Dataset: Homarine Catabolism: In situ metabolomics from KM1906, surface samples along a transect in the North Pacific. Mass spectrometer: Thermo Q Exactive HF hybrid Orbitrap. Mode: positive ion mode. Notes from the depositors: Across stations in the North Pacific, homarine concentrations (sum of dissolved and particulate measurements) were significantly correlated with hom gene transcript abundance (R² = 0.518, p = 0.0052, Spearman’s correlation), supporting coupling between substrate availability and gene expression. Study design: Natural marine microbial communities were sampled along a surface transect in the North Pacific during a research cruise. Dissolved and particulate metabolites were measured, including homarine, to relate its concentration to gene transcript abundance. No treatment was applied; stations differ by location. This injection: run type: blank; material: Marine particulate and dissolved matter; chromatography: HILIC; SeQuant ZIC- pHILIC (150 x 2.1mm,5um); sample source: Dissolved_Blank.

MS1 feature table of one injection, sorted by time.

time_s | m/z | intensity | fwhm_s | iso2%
714 | 124.041 | 1.5e4 | 8 | -
714 | 142.948 | 1.4e4 | 25 | -
714 | 158.118 | 1.4e4 | 7 | -
714 | 272.143 | 1.4e4 | 37 | -
715 | 84.045 | 2.4e4 | 23 | -
715 | 106.066 | 1.7e4 | 11 | -
715 | 188.128 | 1.7e4 | 72 | -
715 | 378.906 | 1.6e4 | 7 | -
715 | 209.154 | 1.5e4 | 11 | -
716 | 382.877 | 5.4e4 | 54 | -
716 | 279.903 | 4.2e4 | 80 | -
716 | 352.909 | 3.9e4 | 60 | -
716 | 319.930 | 1.7e4 | 42 | -
716 | 159.022 | 1.7e4 | 6 | -
716 | 432.917 | 1.6e4 | 19 | -
716 | 84.081 | 1.5e4 | 9 | -
716 | 547.916 | 1.5e4 | 22 | -
717 | 438.829 | 3.6e4 | 48 | 30
717 | 192.024 | 2.1e4 | 14 | -
717 | 140.037 | 2.0e4 | 137 | -
717 | 480.862 | 1.7e4 | 29 | -
717 | 102.067 | 1.4e4 | 14 | -
717 | 105.070 | 1.4e4 | 9 | -
718 | 369.135 | 1.9e4 | 58 | -
718 | 144.081 | 1.5e4 | 30 | -
718 | 356.280 | 1.5e4 | 10 | -
718 | 418.844 | 1.5e4 | 19 | -
718 | 186.953 | 1.4e4 | 34 | -
719 | 83.086 | 2.0e4 | 38 | -
719 | 107.061 | 2.0e4 | 28 | -
719 | 470.938 | 1.8e4 | 18 | -
719 | 227.269 | 1.4e4 | 11 | -
720 | 556.843 | 3.0e4 | 35 | -
720 | 417.847 | 1.8e4 | 18 | -
720 | 139.112 | 1.5e4 | 21 | -
721 | 60.058 | 5.9e4 | 47 | -
721 | 316.955 | 2.9e4 | 37 | -
721 | 220.925 | 2.0e4 | 99 | -
721 | 124.041 | 2.0e4 | 9 | -
721 | 393.958 | 1.8e4 | 15 | -
722 | 122.007 | 3.2e4 | 51 | -
722 | 261.952 | 2.0e4 | 20 | -
722 | 457.880 | 1.9e4 | 28 | -
722 | 80.948 | 1.5e4 | 49 | -
722 | 220.933 | 1.5e4 | 35 | -
722 | 353.936 | 1.4e4 | 30 | -
722 | 353.906 | 3.8e4 | 54 | -
722 | 239.970 | 1.8e4 | 28 | -
722 | 185.117 | 1.6e4 | 7 | -
722 | 140.126 | 1.5e4 | 11 | -
723 | 338.870 | 5.1e4 | 50 | -
723 | 275.928 | 4.7e4 | 58 | -
723 | 340.866 | 1.6e4 | 21 | -
723 | 381.298 | 1.5e4 | 24 | -
723 | 146.092 | 1.4e4 | 13 | -
724 | 176.103 | 4.5e4 | 20 | -
724 | 322.867 | 2.1e4 | 51 | -
724 | 153.077 | 2.1e4 | 82 | -
724 | 574.853 | 2.1e4 | 22 | -
724 | 456.883 | 2.0e4 | 25 | -
724 | 152.128 | 1.8e4 | 45 | -
724 | 185.154 | 1.5e4 | 17 | -
725 | 378.862 | 6.0e4 | 85 | -
725 | 183.975 | 1.9e4 | 25 | -
725 | 98.061 | 1.6e4 | 57 | -
725 | 139.050 | 1.5e4 | 24 | -
725 | 170.118 | 1.4e4 | 22 | -
726 | 314.147 | 2.0e4 | 11 | -
726 | 360.324 | 1.9e4 | 39 | -
726 | 186.149 | 1.5e4 | 21 | -
727 | 198.085 | 3.2e4 | 15 | -
727 | 278.995 | 2.5e4 | 49 | -
727 | 204.931 | 2.0e4 | 31 | -
727 | 299.943 | 1.8e4 | 86 | -
727 | 298.909 | 1.6e4 | 14 | -
727 | 202.933 | 1.5e4 | 17 | -
728 | 240.918 | 6.9e4 | 55 | -
728 | 300.977 | 2.9e4 | 55 | -
728 | 139.988 | 2.1e4 | 24 | -
728 | 174.113 | 1.7e4 | 19 | -
728 | 230.175 | 1.7e4 | 9 | -
728 | 301.884 | 1.6e4 | 78 | -
729 | 134.045 | 4.0e4 | 16 | -
729 | 159.076 | 3.3e4 | 14 | -
729 | 77.039 | 3.2e4 | 40 | -
729 | 422.870 | 2.7e4 | 28 | -
729 | 374.853 | 2.0e4 | 47 | -
729 | 116.053 | 1.4e4 | 37 | -
730 | 452.881 | 1.8e4 | 59 | -
730 | 482.836 | 1.7e4 | 15 | -
730 | 140.107 | 1.6e4 | 42 | -
730 | 66.035 | 1.4e4 | 55 | -
731 | 277.098 | 2.9e4 | 69 | -
731 | 378.905 | 1.7e4 | 14 | -
731 | 498.796 | 1.5e4 | 14 | -
731 | 102.055 | 1.4e4 | 7 | -
732 | 202.922 | 6.9e4 | 50 | -
732 | 322.910 | 5.1e4 | 51 | -
732 | 357.880 | 3.3e4 | 47 | -
732 | 358.877 | 2.6e4 | 57 | -
732 | 178.009 | 2.4e4 | 12 | -
732 | 360.852 | 1.9e4 | 47 | -
732 | 476.891 | 1.8e4 | 90 | -
732 | 186.944 | 1.7e4 | 26 | -
732 | 120.972 | 1.5e4 | 22 | -
733 | 304.900 | 2.0e4 | 56 | -
734 | 383.877 | 1.5e4 | 18 | -
734 | 208.935 | 1.5e4 | 16 | -
734 | 360.150 | 1.4e4 | 7 | -
735 | 399.891 | 5.3e4 | 51 | -
735 | 268.893 | 2.3e4 | 35 | -
735 | 314.886 | 2.1e4 | 49 | -
736 | 234.918 | 7.0e4 | 38 | -
736 | 315.921 | 4.5e4 | 42 | -
736 | 136.950 | 2.9e4 | 35 | -
736 | 274.910 | 1.9e4 | 41 | -
736 | 166.065 | 1.8e4 | 118 | -
736 | 219.936 | 1.8e4 | 44 | -
736 | 186.197 | 1.6e4 | 25 | -
736 | 229.199 | 1.5e4 | 8 | -
736 | 313.984 | 1.4e4 | 20 | -
736 | 100.040 | 1.4e4 | 29 | -
737 | 193.134 | 1.4e4 | 7 | -
737 | 288.290 | 1.6e4 | 11 | -
738 | 122.060 | 1.4e4 | 4 | -
739 | 268.250 | 3.5e4 | 118 | -
739 | 171.102 | 1.8e4 | 35 | -
740 | 124.041 | 2.0e4 | 7 | -
740 | 360.324 | 2.0e4 | 11 | -
741 | 136.062 | 1.8e4 | 18 | -
741 | 164.981 | 1.6e4 | 13 | -
742 | 483.110 | 6.7e4 | 22 | -
742 | 189.060 | 4.4e4 | 16 | -
742 | 77.039 | 3.1e4 | 20 | -
742 | 629.093 | 1.6e4 | 8 | -
743 | 433.103 | 4.2e4 | 21 | -
743 | 398.124 | 2.7e4 | 22 | -
743 | 334.090 | 1.7e4 | 47 | -
743 | 314.147 | 1.7e4 | 10 | -
743 | 186.149 | 1.6e4 | 7 | -
743 | 112.095 | 1.4e4 | 18 | -
743 | 128.082 | 1.4e4 | 10 | -
744 | 545.111 | 3.0e4 | 21 | -
744 | 455.123 | 2.5e4 | 13 | -
744 | 460.125 | 2.4e4 | 17 | -
744 | 142.038 | 2.3e4 | 15 | -
744 | 360.181 | 1.8e4 | 33 | -
744 | 547.916 | 1.4e4 | 18 | -
744 | 216.067 | 1.4e4 | 7 | -
745 | 462.124 | 3.0e4 | 17 | -
745 | 392.116 | 2.2e4 | 13 | -
745 | 495.116 | 2.1e4 | 17 | -
746 | 434.137 | 7.3e4 | 20 | -
746 | 264.007 | 3.0e4 | 18 | -
746 | 141.074 | 2.6e4 | 20 | -
746 | 181.011 | 2.6e4 | 8 | -
746 | 815.284 | 2.1e4 | 8 | -
746 | 755.044 | 2.0e4 | 18 | -
746 | 238.108 | 1.4e4 | 12 | -
747 | 543.162 | 6.1e4 | 12 | -
747 | 227.016 | 2.0e4 | 7 | -
747 | 109.065 | 1.6e4 | 46 | -
748 | 726.347 | 4.6e4 | 12 | -
748 | 515.163 | 4.4e4 | 13 | -
748 | 649.109 | 2.7e4 | 16 | -
748 | 356.279 | 2.0e4 | 20 | -
748 | 183.102 | 1.9e4 | 45 | -
748 | 127.075 | 1.7e4 | 35 | -
748 | 212.165 | 1.6e4 | 58 | -
748 | 384.359 | 1.5e4 | 22 | -
748 | 227.201 | 1.5e4 | 6 | -
749 | 730.299 | 5.3e4 | 9 | -
749 | 89.042 | 2.8e4 | 12 | -
749 | 125.082 | 2.3e4 | 16 | -
749 | 110.060 | 2.1e4 | 17 | -
749 | 481.120 | 2.1e4 | 15 | -
749 | 175.054 | 1.8e4 | 19 | -
749 | 186.149 | 1.8e4 | 20 | -
749 | 242.025 | 1.7e4 | 12 | -
749 | 73.040 | 1.5e4 | 69 | -
749 | 173.081 | 1.5e4 | 10 | -
749 | 144.081 | 1.4e4 | 36 | -
750 | 627.145 | 2.2e4 | 9 | -
750 | 370.184 | 2.0e4 | 14 | -
750 | 226.047 | 1.9e4 | 15 | -
750 | 418.160 | 1.7e4 | 19 | -
750 | 83.086 | 1.5e4 | 10 | -
750 | 102.046 | 1.5e4 | 7 | -
751 | 333.039 | 3.1e4 | 12 | -
751 | 224.014 | 2.9e4 | 14 | -
751 | 384.403 | 2.3e4 | 47 | -
751 | 374.137 | 1.9e4 | 10 | -
751 | 435.105 | 1.9e4 | 15 | -
751 | 174.113 | 1.5e4 | 23 | -
751 | 170.154 | 1.5e4 | 83 | -
751 | 191.111 | 1.4e4 | 10 | -
751 | 232.114 | 1.4e4 | 45 | -
751 | 588.234 | 6.2e4 | 13 | -
751 | 243.059 | 5.8e4 | 13 | -
751 | 400.222 | 4.7e4 | 16 | -
